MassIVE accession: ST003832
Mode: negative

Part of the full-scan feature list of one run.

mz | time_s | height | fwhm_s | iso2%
808.124 | 488 | 2.1e5 | 13 | -
359.024 | 488 | 1.6e5 | 8 | -
80.965 | 488 | 1.1e5 | 36 | -
149.034 | 488 | 9.8e4 | 6 | -
348.039 | 488 | 9.1e4 | 9 | -
266.999 | 488 | 6.2e4 | 9 | -
459.100 | 488 | 6.1e4 | 9 | -
168.051 | 488 | 5.6e4 | 7 | -
369.032 | 488 | 5.1e4 | 13 | -
451.000 | 488 | 4.9e4 | 9 | -
415.019 | 488 | 4.7e4 | 9 | -
346.059 | 488 | 4.6e4 | 3 | -
564.961 | 488 | 4.4e4 | 13 | -
456.975 | 488 | 4.3e4 | 9 | -
413.075 | 488 | 3.7e4 | 6 | -
374.998 | 488 | 3.5e4 | 3 | -
397.943 | 488 | 3.4e4 | 4 | -
362.054 | 489 | 1.6e5 | 14 | -
315.034 | 489 | 9.4e4 | 12 | -
288.042 | 489 | 4.3e4 | 16 | -
248.046 | 490 | 3.8e5 | 6 | -
321.028 | 490 | 3.0e5 | 10 | 26
367.070 | 490 | 2.8e5 | 9 | -
322.047 | 490 | 2.6e5 | 13 | -
373.063 | 490 | 2.5e5 | 12 | -
289.038 | 490 | 2.4e5 | 15 | -
403.557 | 490 | 2.2e5 | 12 | -
163.018 | 490 | 2.1e5 | 6 | -
378.998 | 490 | 2.0e5 | 9 | -
270.946 | 490 | 2.0e5 | 7 | -
310.050 | 490 | 2.0e5 | 12 | -
333.028 | 490 | 1.8e5 | 9 | -
351.074 | 490 | 1.6e5 | 7 | -
402.108 | 490 | 1.3e5 | 12 | -
96.978 | 490 | 9.5e4 | 38 | -
291.053 | 490 | 7.9e4 | 6 | -
347.043 | 490 | 7.2e4 | 9 | -
365.054 | 490 | 7.0e4 | 9 | -
172.002 | 490 | 6.3e4 | 9 | -
372.079 | 490 | 6.3e4 | 3 | -
